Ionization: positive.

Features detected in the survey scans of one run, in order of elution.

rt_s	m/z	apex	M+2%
926	633.619	2.9e1	-
926	146.983	2.8e1	-
927	140.996	7.6e1	-
927	618.603	5.2e1	-
927	646.629	4.2e1	-
927	630.595	4.2e1	-
927	223.990	3.7e1	-
927	617.572	2.6e1	-
927	509.500	2.4e1	-
927	661.639	2.4e1	-
927	927.243	2.2e1	-
927	385.298	2.2e1	-
927	521.488	1.8e1	-
927	401.300	1.6e1	-
927	538.533	6.2e1	-
927	580.588	5.5e1	-
927	623.630	2.8e1	-
927	656.635	2.4e1	-
928	138.977	3.1e1	-
928	102.130	2.2e1	-
928	186.984	5.2e1	-
928	165.992	3.8e1	-
928	575.546	3.6e1	-
928	494.470	3.0e1	-
928	647.632	2.8e1	-
928	799.533	2.7e1	-
928	659.623	2.6e1	-
929	538.544	6.4e1	-
929	284.917	3.8e1	-
929	555.568	2.7e1	-
929	651.668	2.0e1	-
929	510.503	5.0e1	-
929	526.525	4.1e1	-
929	605.583	3.5e1	-
929	532.492	3.4e1	-
929	702.679	1.8e1	-
929	585.521	1.7e1	-
929	712.661	1.6e1	-
930	634.635	5.6e1	-
930	594.593	5.5e1	-
930	586.537	2.9e1	-
930	480.456	2.9e1	-
930	569.579	2.5e1	-
930	256.913	2.0e1	-
930	110.020	1.9e1	-
930	590.568	6.8e1	-
930	596.617	5.2e1	-
930	314.282	3.6e1	-
930	492.466	3.1e1	-
930	482.477	2.9e1	-
930	499.515	1.9e1	-
930	795.585	1.7e1	-
931	604.587	5.5e1	-
931	588.553	5.3e1	-
931	662.664	5.2e1	-
931	565.570	3.2e1	-
931	449.264	2.6e1	-
931	611.640	2.2e1	-
931	687.644	1.7e1	-
932	610.622	4.5e1	-
932	583.606	2.4e1	-
932	103.958	2.3e1	-
932	114.018	2.2e1	-
932	634.621	5.5e1	-
932	648.645	5.1e1	-
932	577.565	3.6e1	-
932	553.552	3.5e1	-
932	546.499	3.2e1	-
932	100.962	2.1e1	-
932	665.676	2.0e1	-
932	671.633	1.6e1	-
933	550.531	6.4e1	-
933	223.995	3.6e1	-
933	595.602	3.6e1	-
933	637.625	3.6e1	-
933	589.556	3.5e1	-
933	647.622	3.0e1	-
933	645.611	2.6e1	-
933	696.645	2.6e1	-
933	556.578	2.6e1	-
933	540.551	6.3e1	-
933	632.621	5.4e1	-
933	508.480	4.4e1	-
933	467.284	4.1e1	-
933	644.611	4.1e1	-
933	676.659	3.4e1	-
933	617.572	3.3e1	-
933	607.590	3.3e1	-
933	485.301	2.7e1	-
933	718.716	2.1e1	-
934	578.571	7.2e1	-
934	606.603	6.1e1	-
934	508.494	4.8e1	-
934	567.566	4.4e1	-
934	115.966	3.5e1	-
934	384.357	2.8e1	-
934	680.689	2.5e1	-
934	622.631	7.2e1	-
934	562.533	6.6e1	-
934	577.557	4.3e1	-
934	664.675	4.1e1	-
934	619.598	3.3e1	-
934	506.471	2.9e1	-
934	629.571	2.5e1	-
934	682.627	2.4e1	-
934	679.677	2.0e1	-
935	100.958	1.7e1	-
935	117.959	1.7e1	-
935	560.522	4.2e1	-
935	638.662	4.1e1	-
935	581.585	4.1e1	-
935	646.628	3.9e1	-
935	690.691	3.3e1	-
935	142.988	3.0e1	-
935	485.283	2.3e1	-
935	244.893	1.9e1	-
936	568.580	6.2e1	-
936	541.213	3.4e1	-
936	561.519	2.8e1	-
936	670.620	2.6e1	-
936	927.238	2.3e1	-
936	543.211	2.2e1	-
936	186.982	4.5e1	-
936	649.643	3.6e1	-
936	629.586	2.9e1	-
936	597.610	2.6e1	-
936	519.380	2.5e1	-
936	507.481	2.5e1	-
936	527.553	2.2e1	-
937	595.592	4.1e1	-
937	245.880	3.4e1	-
937	652.672	2.8e1	-
937	715.210	1.7e1	-
937	413.279	1.6e1	-
937	638.653	4.3e1	-
937	508.276	4.3e1	-
937	631.596	2.8e1	-
937	471.264	2.2e1	-
937	114.015	2.1e1	-
938	594.597	7.0e1	-
938	522.501	5.6e1	-
938	602.568	5.3e1	-
938	526.541	5.1e1	-
938	551.543	4.2e1	-
938	186.987	3.6e1	-
938	584.614	2.3e1	-
938	573.507	2.1e1	-
938	636.641	5.6e1	-
938	537.521	4.4e1	-
938	569.584	3.5e1	-
938	101.508	2.8e1	-
938	587.535	2.4e1	-
939	644.607	4.3e1	-
939	484.481	3.9e1	-
939	494.479	3.8e1	-
939	575.524	3.2e1	-
939	572.515	3.1e1	-
939	559.495	2.3e1	-
939	684.635	2.2e1	-
939	689.671	1.9e1	-
939	732.744	1.5e1	-
939	336.316	1.5e1	-
940	624.640	5.4e1	-
940	650.661	4.8e1	-
940	630.594	4.6e1	-
940	662.661	4.1e1	-
940	541.205	3.4e1	-
940	633.621	3.2e1	-
940	601.546	2.7e1	-
940	659.646	2.6e1	-
940	656.619	2.6e1	-
940	714.676	2.5e1	-
940	533.494	2.1e1	-
940	697.645	1.6e1	-
940	536.522	6.9e1	-
940	524.523	6.7e1	-
940	604.578	6.3e1	-
940	658.619	4.7e1	-
940	498.501	3.6e1	-
940	672.626	3.6e1	-
940	663.659	3.3e1	-
940	103.961	2.8e1	-
940	706.703	2.6e1	-
940	523.248	1.9e1	-
941	243.889	7.3e1	-
941	524.517	6.6e1	-
941	588.547	5.7e1	-
941	610.616	5.6e1	-
941	574.539	5.2e1	-
941	429.411	4.2e1	-
941	635.621	3.8e1	-
941	496.482	3.8e1	-
941	506.474	3.5e1	-
941	146.979	3.0e1	-
941	666.679	2.6e1	-
941	617.600	2.4e1	-
941	422.298	1.7e1	-
941	632.607	5.2e1	-
941	182.963	4.2e1	-
941	186.983	3.9e1	-
941	623.635	3.3e1	-
942	642.589	3.5e1	-
942	102.127	1.5e1	-
942	548.516	6.0e1	-
942	141.983	5.9e1	-
942	522.503	5.3e1	-
942	512.518	4.8e1	-
942	508.493	4.6e1	-
942	537.515	3.1e1	-
942	598.631	2.5e1	-
942	492.447	2.2e1	-
943	562.532	6.8e1	-
943	548.526	5.7e1	-
943	636.647	5.2e1	-
943	702.675	3.1e1	-
943	677.682	2.6e1	-
943	538.542	7.5e1	-
943	620.617	6.4e1	-
943	596.608	6.0e1	-
943	565.549	4.6e1	-
943	628.586	3.1e1	-
943	629.581	2.8e1	-
943	529.253	2.2e1	-
943	492.465	1.8e1	-
943	505.438	1.7e1	-
944	556.586	2.9e1	-
944	528.541	2.5e1	-
944	668.613	2.3e1	-
944	509.347	2.1e1	-
944	685.632	2.0e1	-
944	494.468	3.0e1	-
944	673.626	2.2e1	-
945	630.593	4.3e1	-
945	583.598	3.0e1	-
945	445.317	1.9e1	-
945	513.526	1.6e1	-
945	564.551	7.8e1	-
945	577.553	5.1e1	-
945	365.276	4.9e1	-
945	567.571	4.6e1	-
945	496.492	3.7e1	-
945	555.566	3.4e1	-
945	589.542	3.1e1	-
945	547.497	3.0e1	-
945	500.516	1.8e1	-
946	144.984	7.3e1	-
946	604.585	6.5e1	-
946	602.565	5.9e1	-
946	660.644	5.3e1	-
946	182.966	4.1e1	-
946	661.643	4.0e1	-
946	523.506	3.5e1	-
946	675.653	2.5e1	-
946	142.993	2.4e1	-
946	558.500	2.4e1	-
946	447.261	2.1e1	-
946	932.627	7.7e1	-
946	618.590	6.4e1	-
946	572.513	5.8e1	-
946	605.587	4.4e1	-
946	101.510	2.3e1	-
946	667.677	2.0e1	-
946	708.714	1.9e1	-
947	594.601	7.6e1	-
947	938.601	7.1e1	-
947	619.605	4.3e1	-
947	615.558	2.9e1	-
947	471.252	2.9e1	-
947	540.548	7.0e1	-
947	647.627	4.4e1	-
947	494.476	3.7e1	-
947	223.991	3.4e1	-
947	927.240	2.4e1	-
947	497.481	2.2e1	-
947	424.375	1.6e1	-
948	580.575	7.2e1	-
948	932.641	6.5e1	-
948	354.199	5.7e1	-
948	574.532	5.5e1	-
948	630.605	4.9e1	-
948	666.681	4.2e1	-
948	609.611	4.1e1	-
948	617.578	3.9e1	-
948	505.266	3.9e1	-
948	284.914	2.9e1	-
948	508.284	2.9e1	-
948	657.619	2.9e1	-
948	636.645	5.9e1	-
948	546.506	4.4e1	-
948	589.552	3.9e1	-
948	677.669	2.9e1	-
949	650.652	6.1e1	-
949	535.489	3.1e1	-
949	568.583	7.9e1	-
949	562.531	6.8e1	-
949	656.600	4.7e1	-
949	649.642	4.5e1	-
949	520.494	4.2e1	-
949	661.654	3.4e1	-
949	570.590	3.0e1	-
949	691.697	2.7e1	-
949	544.488	2.3e1	-
949	407.330	2.3e1	-
949	408.351	2.1e1	-
949	683.627	1.9e1	-
949	499.509	1.7e1	-
949	717.701	1.7e1	-
950	590.565	7.2e1	-
950	616.578	5.8e1	-
950	563.532	4.7e1	-
950	635.624	4.4e1	-
950	528.430	2.2e1	-
950	559.503	2.0e1	-
950	548.523	6.0e1	-
950	607.597	4.7e1	-
950	658.617	4.5e1	-
950	113.013	3.5e1	-
950	715.685	1.7e1	-
950	509.272	1.6e1	-
951	591.564	5.1e1	-
951	526.536	4.8e1	-
951	652.677	4.2e1	-
951	600.544	3.4e1	-
951	554.569	6.6e1	-
951	636.635	6.3e1	-
951	628.589	3.8e1	-
951	520.486	3.7e1	-
951	113.017	3.3e1	-
951	714.691	1.9e1	-
952	664.673	5.6e1	-
952	553.553	4.6e1	-
952	595.599	4.6e1	-
952	585.523	2.2e1	-
952	102.131	2.2e1	-
952	486.498	1.9e1	-
952	622.621	6.7e1	-
952	536.522	6.6e1	-
952	581.586	4.9e1	-
952	498.501	3.9e1	-
952	145.959	2.7e1	-
952	587.551	2.5e1	-
952	712.676	2.3e1	-
952	337.276	2.0e1	-
952	115.968	1.8e1	-
952	470.485	1.8e1	-
953	596.616	6.9e1	-
953	141.985	5.3e1	-
953	621.606	5.2e1	-
953	510.506	5.0e1	-
953	567.568	4.7e1	-
953	631.597	3.7e1	-
953	659.611	2.7e1	-
953	527.531	2.4e1	-
953	582.593	6.8e1	-
953	579.564	5.2e1	-
953	565.556	4.7e1	-
953	539.542	3.5e1	-
953	482.471	3.2e1	-
953	506.477	2.7e1	-
954	656.611	4.2e1	-
954	684.644	3.1e1	-
954	708.732	3.0e1	-
954	557.461	1.7e1	-
954	717.689	1.6e1	-
954	605.576	4.8e1	-
954	586.528	4.3e1	-
954	380.213	3.9e1	-
954	537.522	3.9e1	-
954	384.349	3.7e1	-
954	706.710	3.3e1	-
954	339.183	2.8e1	-
954	571.491	2.2e1	-
954	438.401	1.9e1	-
955	554.565	7.7e1	-
955	538.539	7.0e1	-
955	588.551	6.4e1	-
955	637.643	4.9e1	-
955	182.964	4.2e1	-
955	589.538	3.4e1	-
955	702.684	3.2e1	-
955	558.496	3.2e1	-
955	484.485	2.6e1	-
955	691.687	2.2e1	-
955	538.534	8.0e1	-
955	633.620	3.9e1	-
955	549.515	3.9e1	-
955	572.513	3.8e1	-
955	494.467	3.5e1	-
955	407.339	3.2e1	-
955	598.627	3.1e1	-
955	599.504	2.4e1	-
956	522.501	5.1e1	-
956	546.496	3.7e1	-
956	611.609	2.8e1	-
956	542.553	2.4e1	-
956	511.513	2.3e1	-
956	726.690	2.1e1	-
956	499.504	2.0e1	-
956	443.331	1.7e1	-
956	624.638	7.3e1	-
